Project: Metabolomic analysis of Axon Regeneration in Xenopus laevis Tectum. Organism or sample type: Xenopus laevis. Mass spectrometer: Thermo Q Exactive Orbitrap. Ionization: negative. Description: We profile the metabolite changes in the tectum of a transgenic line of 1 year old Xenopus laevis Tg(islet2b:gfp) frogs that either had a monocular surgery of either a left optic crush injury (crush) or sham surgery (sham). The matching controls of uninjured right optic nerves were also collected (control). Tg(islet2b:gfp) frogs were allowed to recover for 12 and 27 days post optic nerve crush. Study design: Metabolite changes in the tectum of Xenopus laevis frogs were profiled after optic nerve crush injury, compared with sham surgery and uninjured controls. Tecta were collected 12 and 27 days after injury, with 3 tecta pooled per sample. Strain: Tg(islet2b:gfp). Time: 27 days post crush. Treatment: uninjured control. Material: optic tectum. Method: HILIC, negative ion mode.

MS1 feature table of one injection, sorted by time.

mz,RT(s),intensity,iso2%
236.0959,144,2.1e4,40
182.8961,144,2.0e4,-
287.0781,144,2.0e4,-
231.0709,144,1.9e4,-
445.6757,144,1.8e4,-
264.9347,144,1.8e4,-
172.0822,144,1.8e4,-
102.9556,144,1.7e4,-
180.8129,144,1.7e4,-
185.8652,144,1.7e4,-
152.9246,144,1.7e4,-
195.8155,144,1.6e4,-
214.8796,144,1.6e4,-
179.9022,144,1.6e4,-
203.8440,144,1.6e4,-
277.1308,144,1.5e4,-
169.8733,144,1.5e4,-
161.8491,144,1.4e4,-
384.9358,144,1.4e4,-
469.7130,144,1.3e4,-
245.9474,144,1.3e4,-
321.1031,144,1.3e4,-
192.9284,144,1.3e4,-
157.8622,144,1.3e4,-
263.1153,144,1.3e4,-
219.8551,144,1.2e4,-
177.8441,144,1.2e4,-
181.8368,144,1.2e4,-
114.0163,144,1.2e4,-
225.8971,144,1.2e4,-
118.0135,144,1.2e4,-
226.8014,144,1.2e4,-
387.0785,144,1.2e4,-
197.8012,144,1.2e4,-
256.8219,144,1.2e4,-
163.8462,144,1.1e4,-
179.8398,144,1.1e4,-
318.0875,144,1.1e4,-
249.0995,144,1.1e4,-
180.8116,144,1.1e4,-
288.0879,144,1.1e4,-
180.8779,144,1.0e4,-
270.0654,144,1.0e4,-
467.7161,144,9.9e3,-
220.1000,144,9.7e3,-
170.9435,144,9.6e3,-
264.1357,144,9.6e3,-
258.9161,144,9.4e3,-
146.8910,144,9.0e3,-
433.2361,144,8.5e3,-
219.0905,144,8.4e3,-
197.8893,144,8.2e3,-
171.8703,144,8.2e3,-
172.0810,144,7.8e3,-
408.1794,144,7.8e3,-
222.8112,144,7.7e3,-
117.0183,144,7.6e3,-
224.8267,144,7.5e3,-
222.8296,144,7.3e3,-
164.8991,144,7.2e3,-
172.0937,144,7.1e3,-
135.0748,144,6.5e3,-
154.9228,144,6.5e3,-
117.0195,144,6.5e3,-
124.9540,144,6.4e3,-
131.0353,144,6.4e3,-
423.2077,144,6.4e3,-
217.8653,144,6.3e3,-
249.9421,144,6.0e3,-
419.2206,144,5.8e3,-
110.9327,144,5.7e3,-
121.9120,144,5.6e3,-
297.1532,144,5.5e3,-
232.7638,144,5.4e3,-
251.1150,144,5.3e3,-
245.7525,144,5.0e3,-
226.9783,144,4.9e3,-
309.0667,144,4.7e3,-
211.0584,144,4.7e3,-
486.0684,144,4.5e3,-
156.8724,144,4.5e3,-
395.1761,144,4.4e3,-
132.0194,144,4.2e3,-
148.9056,144,4.0e3,-
350.0078,144,3.8e3,-
138.0187,144,3.7e3,-
158.0715,144,3.6e3,-
87.7215,144,3.5e3,-
417.6441,144,3.3e3,-
68.9944,145,5.6e4,-
187.8607,145,4.4e4,-
144.9909,145,3.7e4,-
107.9927,145,3.3e4,-
194.9881,145,3.1e4,-
84.9894,145,2.5e4,-
258.9849,145,1.4e4,-
127.8963,145,1.3e4,-
506.7080,145,6.7e3,-
181.8602,145,6.1e3,-
789.4828,145,5.7e3,-
